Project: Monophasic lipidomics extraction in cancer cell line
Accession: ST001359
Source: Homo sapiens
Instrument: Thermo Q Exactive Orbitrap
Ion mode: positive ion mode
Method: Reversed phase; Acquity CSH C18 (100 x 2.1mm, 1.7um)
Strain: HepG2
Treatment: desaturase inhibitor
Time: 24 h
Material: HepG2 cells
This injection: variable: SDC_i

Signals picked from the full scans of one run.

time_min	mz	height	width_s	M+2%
8.34	540.5347	6.6e5	4	-
8.34	611.6105	6.1e5	4	-
8.34	930.5564	6.0e5	9	-
8.34	602.4951	5.3e5	5	-
8.34	859.6905	4.2e5	7	-
8.34	873.7072	3.4e5	10	-
8.36	804.5526	2.8e6	7	-
8.36	774.5378	1.2e6	6	-
8.36	892.5445	1.1e6	7	-
8.36	354.2848	9.9e5	33	-
8.36	829.6449	9.5e5	7	38
8.36	1040.6562	8.7e5	5	-
8.36	960.6955	6.6e5	4	-
8.36	780.4935	5.5e5	5	-
8.36	816.6223	4.8e5	5	-
8.36	844.6648	2.2e5	6	-
8.38	1014.6377	2.3e6	4	20
8.38	762.5644	2.2e6	5	-
8.38	934.6819	1.2e6	5	-
8.38	884.4768	6.1e5	6	-
8.38	821.6121	2.4e5	9	-
8.40	630.5095	3.3e6	6	11
8.40	928.6343	1.5e6	5	-
8.40	848.6183	1.5e6	19	-
8.40	860.5407	1.4e6	6	22
8.40	769.5930	1.2e6	10	-
8.40	888.6424	9.1e5	5	-
8.40	536.5038	8.0e5	5	-
8.40	269.0993	6.2e5	32	-
8.40	564.5351	4.1e5	7	-
8.40	653.5514	3.3e5	5	-
8.40	520.5097	2.2e5	11	-
8.42	804.6142	1.0e6	7	-
8.42	625.5189	8.3e5	6	-
8.42	554.5156	7.9e5	5	-
8.42	679.5119	6.3e5	6	-
8.42	767.4686	3.4e5	4	-
8.42	613.5188	2.8e5	5	-
8.42	807.6351	2.7e5	6	-
8.42	750.5449	2.6e5	5	-
8.43	776.5451	4.5e6	9	-
8.43	836.5417	4.4e6	9	-
8.43	788.5182	4.1e6	4	16
8.43	744.5904	3.1e6	6	-
8.43	704.5596	2.9e6	6	-
8.43	743.5751	1.4e6	7	-
8.43	853.6399	6.7e5	6	-
8.43	908.4759	5.5e5	4	-
8.43	804.4926	4.1e5	5	-
8.43	867.6583	3.1e5	5	-
8.43	858.4607	2.7e5	4	-
8.43	482.4054	2.4e5	25	-
8.45	794.6048	4.4e6	5	-
8.45	522.5977	1.6e6	9	-
8.45	918.6067	1.2e6	5	-
8.45	703.5740	8.9e5	10	-
8.45	478.3894	7.5e5	11	-
8.45	858.5255	6.7e5	6	-
8.45	591.5350	6.2e5	6	-
8.45	780.6354	5.7e5	12	-
8.45	301.1410	5.5e5	14	-
8.45	798.5258	5.3e5	6	-
8.45	380.2794	4.9e5	10	-
8.45	641.5504	4.1e5	4	-
8.45	852.5122	4.0e5	6	-
8.45	538.5203	3.9e5	4	-
8.45	618.5557	3.6e5	10	-
8.45	492.4051	3.3e5	7	-
8.45	329.0050	2.4e5	6	-
8.45	526.4311	2.3e5	10	-
8.45	438.3789	2.3e5	12	-
8.47	366.2639	1.6e6	11	-
8.47	937.5754	6.2e5	5	-
8.47	899.5591	4.9e5	3	-
8.47	338.3416	4.5e5	16	-
8.47	878.5837	3.8e5	9	-
8.47	265.1434	2.7e5	5	-
8.49	714.5880	2.5e6	5	-
8.49	768.5905	1.9e6	11	-
8.49	820.6176	8.0e5	4	-
8.49	868.5912	6.7e5	4	-
8.49	912.6436	5.4e5	4	-
8.49	738.5815	4.6e5	5	-
8.51	818.5675	5.5e6	7	17
8.51	976.6826	2.8e6	6	-
8.51	655.5679	2.2e6	5	-
8.51	920.6202	2.0e6	9	-
8.51	886.6322	1.9e6	5	-
8.51	927.5299	1.8e6	6	-
8.51	915.5961	1.5e6	6	-
8.51	656.5261	7.6e5	8	-
8.51	647.5595	7.2e5	5	-
8.51	602.5225	6.2e5	5	-
8.51	674.5145	4.9e5	4	-
8.51	605.3089	3.3e5	4	-
8.52	730.5744	1.3e6	7	-
8.52	907.7031	1.2e6	4	-
8.52	990.6982	1.2e6	5	-
8.52	915.7123	1.2e6	7	-
8.52	583.3252	4.9e5	4	-
